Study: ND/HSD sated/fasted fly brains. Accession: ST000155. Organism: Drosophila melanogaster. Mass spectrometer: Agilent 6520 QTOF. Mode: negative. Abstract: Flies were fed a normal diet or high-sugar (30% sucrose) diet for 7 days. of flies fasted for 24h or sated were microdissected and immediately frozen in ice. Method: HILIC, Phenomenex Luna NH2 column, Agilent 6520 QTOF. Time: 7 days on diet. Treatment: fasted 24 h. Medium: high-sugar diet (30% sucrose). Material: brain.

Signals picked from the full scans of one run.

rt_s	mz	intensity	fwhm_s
1479	306.074	6.5e2	17
1480	235.918	7.9e2	9
1480	373.858	6.8e2	36
1482	254.954	9.7e2	25
1482	150.939	1.3e3	23
1482	390.863	9.1e2	7
1484	212.916	1.2e3	12
1484	330.907	1.5e3	26
1484	330.848	1.0e3	23
1484	176.979	9.2e2	23
1484	672.754	7.2e2	58
1484	337.065	6.5e2	12
1486	612.786	1.4e3	148
1486	314.894	1.3e3	8
1486	176.047	9.6e2	10
1486	141.017	6.5e2	42
1486	733.767	6.5e2	24
1487	639.784	1.1e3	14
1487	551.824	9.1e2	13
1488	595.795	9.6e2	19
1489	252.924	1.4e3	94
1489	271.878	6.8e2	17
1489	348.855	6.8e2	24
1490	254.905	1.4e3	8
1490	272.884	1.3e3	14
1490	276.880	8.3e2	23
1490	408.819	6.9e2	13
1490	422.858	6.5e2	8
1491	155.060	1.1e3	9
1491	581.815	9.2e2	33
1492	176.931	1.7e3	68
1492	260.921	1.5e3	25
1492	502.832	9.8e2	9
1492	378.989	7.3e2	14
1492	408.874	6.5e2	12
1493	399.863	1.5e3	76
1493	621.823	8.4e2	109
1493	317.891	8.3e2	47
1493	681.794	7.5e2	23
1493	742.754	6.6e2	79
1494	337.063	6.5e2	9
1495	441.872	1.7e3	54
1495	330.904	1.5e3	40
1495	176.044	1.2e3	52
1495	198.953	1.0e3	20
1495	275.883	8.0e2	15
1495	356.998	6.9e2	13
1496	477.836	1.5e3	8
1497	212.914	1.2e3	46
1497	313.899	8.2e2	43
1497	276.928	8.1e2	16
1497	452.831	8.0e2	12
1497	597.818	7.9e2	69
1498	270.933	8.5e2	6
1498	691.975	7.5e2	39
1498	708.776	6.6e2	27
1498	175.955	6.6e2	23
1499	272.880	1.5e3	39
1499	364.892	1.3e3	14
1499	431.832	8.6e2	23
1499	253.020	7.4e2	30
1500	413.874	1.6e3	59
1500	291.088	6.4e2	10
1500	604.812	6.4e2	83
1501	596.813	1.3e3	50
1501	168.963	8.1e2	16
1501	492.799	7.0e2	47
1502	314.887	1.3e3	8
1502	1041.041	1.2e3	71
1502	343.993	8.6e2	6
1502	378.992	8.1e2	15
1502	551.816	7.6e2	22
1502	235.919	7.4e2	27
1503	499.841	1.5e3	81
1503	276.876	8.1e2	4
1504	254.956	1.1e3	29
1504	186.977	9.9e2	8
1504	332.883	9.1e2	8
1504	581.809	7.0e2	7
1506	614.783	7.7e2	36
1506	672.745	6.9e2	11
1507	285.048	7.8e2	41
1508	364.887	9.0e2	17
1508	94.981	7.5e2	21
1508	248.871	6.4e2	7
1510	314.898	1.5e3	6
1510	208.069	7.1e2	14
1511	413.823	1.4e3	38
1512	490.801	1.8e3	183
1512	330.846	8.7e2	13
1512	673.785	7.3e2	9
1512	276.879	7.2e2	10
1512	804.766	6.6e2	30
1513	593.778	7.2e2	63
1514	177.037	8.0e2	31
1514	208.072	6.7e2	13
1515	682.790	1.4e3	193
1515	155.061	1.2e3	14
1515	544.846	6.9e2	56
1516	196.907	1.3e3	14
1516	452.824	7.1e2	25
1517	996.011	1.4e3	151
1517	595.791	9.3e2	9
1517	275.879	9.0e2	31
1517	674.795	6.4e2	29
1518	254.907	1.4e3	39
1518	255.233	1.1e3	59
1519	413.862	1.7e3	8
1519	150.938	1.3e3	41
1520	330.842	9.0e2	9
1521	413.851	1.5e3	10
1522	459.830	7.8e2	14
1522	630.791	7.2e2	32
1523	630.795	8.1e2	18
1523	276.882	7.6e2	11
1523	348.862	7.3e2	7
1524	708.767	7.2e2	6
1528	253.020	1.1e3	20
1528	716.759	9.4e2	118
1529	371.868	1.3e3	105
1529	314.892	1.2e3	5
1529	681.792	9.4e2	52
1529	276.928	7.6e2	15
1529	621.818	7.1e2	21
1529	392.854	6.6e2	18
1530	595.785	1.3e3	7
1530	478.839	9.0e2	13
1530	176.043	7.4e2	5
1531	155.061	1.1e3	10
1532	330.900	1.3e3	8
1532	452.826	9.2e2	25
1532	516.802	7.5e2	14
1533	640.781	1.1e3	133
1533	332.891	8.5e2	19
1533	400.861	6.9e2	29
1534	198.954	9.5e2	34
1534	196.933	8.0e2	13
1534	276.881	7.5e2	9
1534	343.998	7.0e2	35
1535	317.888	8.0e2	16
1535	216.917	6.5e2	16
1536	516.811	8.1e2	13
1536	1041.034	6.9e2	9
1536	340.896	6.4e2	19
1537	196.906	1.4e3	15
1537	364.892	1.1e3	10
1537	296.881	7.0e2	19
1538	252.927	1.0e3	8
1538	535.081	8.2e2	13
1538	356.848	7.3e2	36
1539	254.908	1.4e3	7
1539	535.088	6.4e2	14
1540	501.838	1.4e3	90
1541	431.837	6.7e2	10
1541	253.022	6.5e2	8
1542	314.888	1.2e3	9
1543	276.932	8.9e2	10
1544	432.830	1.2e3	142
1546	330.847	1.0e3	31
1546	381.905	7.2e2	88
1547	354.855	1.6e3	164
1548	314.894	1.4e3	5
1548	700.797	1.2e3	77
1548	726.789	6.6e2	16
1548	623.822	6.5e2	122
1549	98.953	1.6e3	88
1549	374.853	1.6e3	76
1549	150.935	1.4e3	10
1549	555.809	7.7e2	15
1550	176.931	2.0e3	71
1550	432.834	1.0e3	18
1550	212.918	1.0e3	7
1550	392.857	8.9e2	23
1550	287.912	7.4e2	41
1550	373.861	7.2e2	82
1550	296.883	6.8e2	17
1550	786.757	6.8e2	72
1550	195.939	6.7e2	24
1551	198.952	1.2e3	30
1551	759.769	1.0e3	119
1551	431.835	1.0e3	28
1551	459.829	7.0e2	71
1552	372.864	1.9e3	134
1552	358.880	1.8e3	145
1552	379.911	9.2e2	16
1552	285.051	8.8e2	20
1552	1034.992	7.7e2	50
1552	452.823	7.5e2	5
1552	521.844	6.5e2	42
1553	276.879	9.9e2	33
1554	596.805	1.4e3	6
1554	337.065	8.6e2	32
1554	216.914	7.0e2	8
1554	211.918	6.9e2	10
1554	512.795	6.7e2	8
1555	354.860	1.3e3	6
1555	253.023	8.2e2	9
1555	319.888	7.5e2	51
1555	408.822	7.3e2	16
1556	371.867	1.5e3	15
1556	314.889	1.3e3	11
1556	312.984	9.5e2	20
1556	356.847	8.0e2	7
1557	272.883	1.2e3	31
1557	356.995	9.3e2	14
1557	332.890	8.4e2	9
1558	364.889	1.3e3	28
1558	734.769	1.2e3	204
1558	275.882	9.5e2	48
1558	621.825	8.4e2	62
1558	175.956	8.0e2	36
1559	400.860	9.4e2	10
1559	691.976	9.4e2	40
1559	287.916	8.7e2	7
1560	212.913	1.6e3	51
1560	254.956	1.4e3	44
1560	270.930	1.1e3	7
1560	1000.923	9.8e2	133
1560	700.792	8.7e2	11
1560	253.018	8.6e2	28
1560	248.972	8.2e2	39
1560	168.963	7.6e2	30
1560	559.809	6.7e2	43
1561	477.840	1.7e3	112
1561	537.805	1.2e3	101
1561	317.892	9.4e2	24
1561	337.061	8.2e2	29
1561	438.878	7.6e2	8
1562	252.923	1.5e3	39
1562	637.786	1.2e3	108
1562	152.932	8.5e2	11
1562	143.108	8.3e2	41
1562	452.822	7.9e2	24
1562	236.914	6.9e2	8
1562	340.896	6.8e2	11
1562	434.833	6.5e2	10
1562	350.853	6.4e2	23
1562	216.917	6.4e2	10
1563	413.861	1.9e3	33
1563	596.814	1.7e3	64
1563	399.862	1.6e3	91
1563	655.793	1.3e3	270
1563	276.929	1.0e3	27
1563	348.857	9.8e2	25
1563	630.797	9.5e2	44
1563	176.980	9.3e2	23
1563	672.751	8.5e2	97
1563	701.800	6.9e2	73
1564	150.937	1.7e3	40
1564	760.767	1.4e3	169
1564	94.981	1.0e3	70
1564	1041.042	1.0e3	123
1564	255.232	1.0e3	7
1564	390.868	9.7e2	9
1564	581.813	9.6e2	82
1565	275.879	1.1e3	41
1566	291.081	7.9e2	9
1566	285.048	7.6e2	10
1566	366.886	6.9e2	42
1567	176.045	1.4e3	27
1567	198.955	9.1e2	25
1567	235.919	8.9e2	36
1567	684.789	7.9e2	28
1567	690.764	7.5e2	82
1567	544.844	6.8e2	41
1568	313.900	1.0e3	48
1568	726.785	8.3e2	30
1568	177.039	7.7e2	31
1569	598.823	7.0e2	15
1570	176.043	1.4e3	10
1570	340.892	7.5e2	22
1570	291.085	6.6e2	24
1571	314.890	1.6e3	14
1571	551.815	9.4e2	64
1571	505.988	9.4e2	17
1571	168.964	7.3e2	7
1571	397.043	6.8e2	10
1572	272.880	1.4e3	25
1572	364.887	1.0e3	9
1572	378.989	8.3e2	29
1572	426.020	7.1e2	13
1572	356.848	6.4e2	17
1574	492.799	8.7e2	69
1574	491.799	7.9e2	35
1574	296.878	7.6e2	13
1574	516.023	7.4e2	16
1574	400.863	6.9e2	14
1575	271.880	6.5e2	13
1576	390.865	1.1e3	45
1576	272.884	1.1e3	10
1576	640.781	1.1e3	46
1576	838.745	9.5e2	119
1577	353.857	1.7e3	102
1577	350.854	6.9e2	10
1577	343.998	6.4e2	40
1578	252.923	1.4e3	34
1578	141.017	7.8e2	8
1579	672.757	9.0e2	18
1579	295.887	8.7e2	111
1579	317.894	7.6e2	22
1580	208.069	1.3e3	15
1580	330.845	9.6e2	13
1580	614.783	7.3e2	75
1580	621.820	7.1e2	8
1581	276.930	1.1e3	8
1581	478.836	9.8e2	25
1582	1002.924	1.0e3	57
1582	683.789	9.4e2	148
1582	559.806	8.3e2	14
1582	319.891	8.3e2	7
1582	317.888	7.1e2	10
1582	283.263	6.5e2	24
1583	186.974	1.6e3	81
1583	176.975	8.4e2	6
1583	733.771	7.7e2	88
1583	378.986	7.0e2	10
1584	432.834	1.2e3	7
1584	699.798	9.7e2	59
1584	597.812	7.0e2	13
1584	400.858	7.0e2	17
1585	657.792	1.4e3	241
1587	150.940	9.9e2	9
1588	330.905	1.8e3	80
1588	254.908	1.6e3	21
1588	356.996	7.2e2	12
1588	175.958	7.2e2	12
1588	538.802	6.9e2	12
1589	330.849	9.5e2	9
1591	374.854	1.6e3	79
1592	176.975	1.0e3	11
1592	491.805	7.4e2	11
1593	270.928	1.0e3	9
1594	339.899	1.3e3	12
1594	285.100	6.4e2	8
1595	150.937	1.2e3	13
1595	452.825	6.9e2	8
1596	216.915	6.8e2	24
1598	378.991	9.0e2	25
1599	364.889	1.4e3	31
1599	134.971	8.3e2	19
1600	356.845	8.3e2	10
1600	198.957	7.5e2	9
1600	350.856	6.6e2	37
1601	478.833	1.0e3	17
1602	314.895	1.3e3	8
1602	252.926	1.2e3	10
1602	295.886	7.4e2	6
1602	306.076	6.6e2	37
1604	197.039	1.1e3	67
1604	317.889	7.1e2	13
1606	681.789	9.7e2	14
1606	716.759	6.8e2	27
1607	252.923	1.2e3	15
1607	708.775	8.3e2	105
1607	492.804	7.5e2	6
1607	285.099	7.2e2	12
1608	276.883	1.0e3	8
1608	340.898	6.5e2	8
1609	452.825	6.5e2	10
1610	640.787	9.8e2	10
1610	330.852	9.3e2	6
1610	175.956	8.3e2	33
1611	272.882	1.4e3	30
1611	422.862	6.5e2	27
1612	314.891	1.3e3	11
1612	630.796	9.7e2	40
1612	864.738	8.0e2	95
1612	295.887	7.9e2	7
1612	356.849	6.7e2	25
1613	114.926	1.3e3	125
1613	658.791	1.1e3	96
1613	431.834	1.1e3	40
1613	551.809	1.0e3	7
1613	597.819	7.5e2	26
1613	812.750	7.4e2	20
1613	272.938	6.5e2	8
1614	254.906	1.7e3	25
1614	612.786	1.6e3	201
1614	212.915	1.4e3	19
1614	276.880	1.3e3	61
1614	195.939	9.1e2	8
1614	681.797	8.2e2	7
1615	330.908	1.6e3	18
1615	516.802	1.2e3	18
1615	478.838	1.0e3	23
1615	171.137	8.4e2	10
1615	491.800	8.4e2	37
1615	726.787	7.9e2	30
1615	381.907	7.8e2	15
1615	593.779	7.5e2	62
1615	598.816	6.4e2	23
1616	442.869	1.8e3	118
1616	314.896	1.4e3	8
1616	551.819	1.0e3	19
1616	550.767	9.7e2	145
1616	332.888	9.4e2	15
1616	1002.921	9.3e2	31
1616	759.765	9.1e2	33
1616	343.994	8.8e2	11
1616	956.969	8.5e2	10
